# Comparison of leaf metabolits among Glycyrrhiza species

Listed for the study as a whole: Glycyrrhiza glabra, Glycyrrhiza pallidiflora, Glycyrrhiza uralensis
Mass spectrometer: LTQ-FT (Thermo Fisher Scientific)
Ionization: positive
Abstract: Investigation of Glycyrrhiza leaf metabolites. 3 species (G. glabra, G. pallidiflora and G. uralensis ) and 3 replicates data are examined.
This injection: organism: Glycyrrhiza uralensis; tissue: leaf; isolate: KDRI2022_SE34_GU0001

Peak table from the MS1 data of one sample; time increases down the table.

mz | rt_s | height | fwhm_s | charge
867.198 | 1424 | 3.4e4 | 18 | 1
335.060 | 1424 | 2.9e4 | 18 | 2
867.165 | 1424 | 2.7e4 | 22 | 1
669.113 | 1424 | 2.6e4 | 18 | 1
416.087 | 1424 | 2.1e4 | 13 | -
795.161 | 1424 | 1.8e4 | 16 | -
459.060 | 1424 | 1.6e4 | 18 | -
440.087 | 1424 | 1.6e4 | 11 | -
409.063 | 1424 | 1.5e4 | 18 | -
781.181 | 1425 | 4.3e4 | 10 | 1
476.176 | 1425 | 3.7e4 | 7 | -
521.113 | 1425 | 3.3e4 | 13 | 2
767.201 | 1425 | 2.2e4 | 11 | -
481.132 | 1425 | 2.1e4 | 11 | -
373.104 | 1427 | 4.6e4 | 13 | 1
373.110 | 1427 | 3.4e4 | 13 | -
411.163 | 1429 | 6.0e4 | 8 | 1
406.207 | 1429 | 4.7e4 | 6 | 1
977.256 | 1429 | 2.7e4 | 11 | -
991.234 | 1429 | 1.8e4 | 22 | -
291.577 | 1429 | 1.7e4 | 8 | -
411.151 | 1429 | 1.6e4 | 12 | -
815.202 | 1431 | 1.6e4 | 15 | -
1155.278 | 1433 | 3.3e4 | 24 | -
779.202 | 1433 | 3.2e4 | 11 | -
757.181 | 1433 | 2.4e4 | 9 | -
757.205 | 1433 | 2.0e4 | 9 | -
308.001 | 1435 | 5.5e4 | 35 | -
357.082 | 1435 | 2.4e4 | 9 | -
329.157 | 1435 | 2.2e4 | 8 | -
425.142 | 1437 | 9.5e4 | 11 | 1
235.178 | 1437 | 5.4e4 | 126 | -
1007.302 | 1437 | 4.5e4 | 9 | 1
1002.347 | 1437 | 4.2e4 | 11 | 1
420.175 | 1437 | 3.7e4 | 11 | -
425.130 | 1437 | 2.3e4 | 9 | -
512.137 | 1437 | 1.9e4 | 9 | -
565.134 | 1437 | 1.6e4 | 21 | -
776.262 | 1437 | 1.6e4 | 9 | -
611.161 | 1439 | 5.6e4 | 11 | -
605.124 | 1439 | 5.2e4 | 22 | 1
291.583 | 1439 | 3.5e4 | 24 | -
605.139 | 1439 | 3.3e4 | 19 | 1
1182.353 | 1439 | 2.5e4 | 13 | 1
633.143 | 1439 | 2.4e4 | 7 | -
1191.441 | 1439 | 1.6e4 | 11 | -
781.218 | 1439 | 1.5e4 | 13 | -
1187.308 | 1441 | 4.0e4 | 15 | 1
291.577 | 1441 | 3.1e4 | 19 | -
352.087 | 1441 | 2.0e4 | 7 | -
1156.281 | 1441 | 1.9e4 | 22 | -
291.586 | 1441 | 1.7e4 | 19 | -
654.297 | 1441 | 1.6e4 | 11 | -
302.574 | 1441 | 1.6e4 | 15 | -
659.253 | 1441 | 1.6e4 | 7 | -
379.064 | 1442 | 6.1e4 | 19 | 1
374.108 | 1442 | 5.2e4 | 17 | -
961.224 | 1442 | 3.6e4 | 15 | 1
357.082 | 1442 | 2.7e4 | 13 | -
956.269 | 1442 | 2.5e4 | 17 | 1
461.198 | 1442 | 1.6e4 | 7 | -
439.218 | 1444 | 3.9e4 | 9 | 1
372.129 | 1444 | 1.7e4 | 7 | -
271.188 | 1446 | 2.5e4 | 22 | -
461.200 | 1446 | 2.4e4 | 15 | -
456.244 | 1446 | 2.1e4 | 11 | -
647.161 | 1446 | 1.9e4 | 13 | -
291.080 | 1448 | 3.6e4 | 16 | 1
291.084 | 1448 | 2.6e4 | 14 | 1
733.160 | 1448 | 1.6e4 | 11 | 1
356.569 | 1448 | 1.5e4 | 6 | -
355.103 | 1450 | 7.3e4 | 14 | 1
645.182 | 1450 | 6.2e4 | 9 | 1
372.129 | 1450 | 2.7e4 | 7 | -
355.094 | 1450 | 1.6e4 | 11 | -
1089.235 | 1452 | 3.0e4 | 9 | 1
237.714 | 1452 | 2.0e4 | 5 | -
291.089 | 1452 | 1.7e4 | 16 | -
735.126 | 1453 | 4.8e4 | 15 | 1
356.579 | 1455 | 7.6e4 | 13 | -
356.569 | 1455 | 7.4e4 | 12 | 2
735.103 | 1455 | 6.7e4 | 12 | 1
1425.305 | 1455 | 6.2e4 | 8 | 1
309.998 | 1455 | 4.1e4 | 19 | -
409.111 | 1455 | 4.1e4 | 9 | -
356.583 | 1455 | 3.3e4 | 12 | -
237.715 | 1455 | 2.8e4 | 10 | -
1447.288 | 1455 | 2.6e4 | 8 | 1
521.095 | 1455 | 2.0e4 | 7 | -
732.131 | 1456 | 4.1e4 | 8 | 2
713.098 | 1456 | 3.4e4 | 8 | 1
404.155 | 1456 | 2.8e4 | 11 | -
271.188 | 1456 | 2.3e4 | 18 | -
616.224 | 1456 | 2.1e4 | 15 | -
1091.214 | 1456 | 2.1e4 | 9 | 1
417.082 | 1456 | 2.0e4 | 8 | -
1121.262 | 1456 | 1.8e4 | 8 | -
356.563 | 1456 | 1.8e4 | 8 | -
411.162 | 1458 | 4.9e4 | 6 | -
346.150 | 1460 | 2.7e4 | 6 | -
